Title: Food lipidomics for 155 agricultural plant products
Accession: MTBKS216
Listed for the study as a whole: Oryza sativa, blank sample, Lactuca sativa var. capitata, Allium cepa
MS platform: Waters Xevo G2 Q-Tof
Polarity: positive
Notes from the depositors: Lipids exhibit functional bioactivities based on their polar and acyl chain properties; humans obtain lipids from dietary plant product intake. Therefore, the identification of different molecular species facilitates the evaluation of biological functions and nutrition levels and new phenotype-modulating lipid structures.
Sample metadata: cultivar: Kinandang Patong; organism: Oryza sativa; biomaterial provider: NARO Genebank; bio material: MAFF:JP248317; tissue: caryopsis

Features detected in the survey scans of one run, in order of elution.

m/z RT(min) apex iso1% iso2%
399.353 12.71 7.3e2 - -
255.165 12.71 5.9e2 - -
111.092 12.72 1.0e3 - -
1044.993 12.72 6.9e2 - -
207.162 12.72 6.9e2 - -
151.087 12.72 7.6e2 - -
217.106 12.72 6.6e2 - -
151.097 12.73 1.1e3 - -
237.161 12.73 6.0e2 - -
149.025 12.74 2.1e3 - -
215.127 12.74 9.4e2 - -
420.323 12.75 1.1e3 - -
193.143 12.75 8.7e2 - -
246.172 12.75 6.5e2 - -
239.126 12.75 6.4e2 - -
267.121 12.75 7.0e2 - -
139.047 12.75 6.9e2 - -
123.080 12.76 8.0e2 - -
255.160 12.76 6.1e2 - -
269.177 12.77 6.9e2 - -
257.136 12.77 6.7e2 - -
228.196 12.77 1.7e3 19 -
318.187 12.77 9.3e2 - -
211.132 12.77 9.2e2 - -
371.317 12.77 8.7e2 - -
209.119 12.77 6.2e2 - -
195.122 12.78 8.5e2 - -
165.089 12.78 6.4e2 - -
253.146 12.78 6.0e2 - -
399.346 12.78 6.2e2 - -
293.174 12.79 6.9e2 - -
190.958 12.79 1.2e3 - -
151.099 12.79 9.6e2 - -
183.105 12.80 9.8e2 - -
157.086 12.80 9.1e2 - -
225.105 12.80 6.4e2 - -
207.158 12.81 8.5e2 - -
318.194 12.81 7.9e2 - -
413.263 12.81 7.4e2 - -
288.178 12.81 6.1e2 - -
211.135 12.82 1.3e3 - -
288.183 12.82 8.1e2 - -
267.125 12.82 7.5e2 - -
102.091 12.82 6.6e2 - -
234.055 12.83 2.0e3 - -
420.308 12.83 8.3e2 - -
171.152 12.84 8.8e2 - -
123.082 12.84 8.5e2 - -
171.139 12.84 7.5e2 - -
267.156 12.84 6.3e2 - -
119.095 12.84 6.2e2 - -
155.109 12.84 1.3e3 - -
262.168 12.84 6.6e2 - -
255.160 12.84 6.0e2 - -
187.126 12.85 7.7e2 - -
241.147 12.85 6.6e2 - -
244.156 12.85 9.0e2 - -
171.101 12.85 7.6e2 - -
260.150 12.85 7.5e2 - -
484.836 12.85 1.4e3 - -
215.024 12.85 1.2e3 - -
195.126 12.85 9.9e2 - -
229.143 12.85 7.5e2 - -
227.129 12.86 2.0e3 - -
601.930 12.86 1.9e3 - -
467.805 12.86 9.6e2 - -
101.062 12.86 8.6e2 - -
525.865 12.86 2.0e3 - -
539.879 12.86 1.8e3 45 -
526.871 12.86 1.4e3 - -
467.796 12.86 1.4e3 - -
167.108 12.86 7.7e2 - -
496.846 12.86 7.5e2 - -
419.310 12.86 7.1e2 - -
509.846 12.87 1.5e3 40 -
392.292 12.87 6.8e2 - -
188.958 12.88 1.5e3 - -
262.164 12.88 1.2e3 - -
182.193 12.88 9.9e2 - -
246.167 12.88 7.4e2 - -
171.104 12.88 6.8e2 - -
193.145 12.88 7.6e2 - -
225.112 12.89 7.9e2 - -
209.119 12.89 8.3e2 - -
227.138 12.89 8.3e2 - -
251.187 12.89 1.1e3 - -
157.088 12.89 1.1e3 - -
201.115 12.90 8.7e2 - -
239.128 12.90 8.0e2 - -
143.069 12.91 9.7e2 - -
185.082 12.91 6.3e2 - -
569.898 12.92 8.5e2 - -
304.176 12.92 6.2e2 - -
197.120 12.92 9.3e2 - -
255.162 12.92 9.0e2 - -
167.108 12.93 7.6e2 - -
274.167 12.93 6.4e2 - -
237.151 12.93 6.1e2 - -
555.886 12.93 1.9e3 - -
119.090 12.93 8.4e2 - -
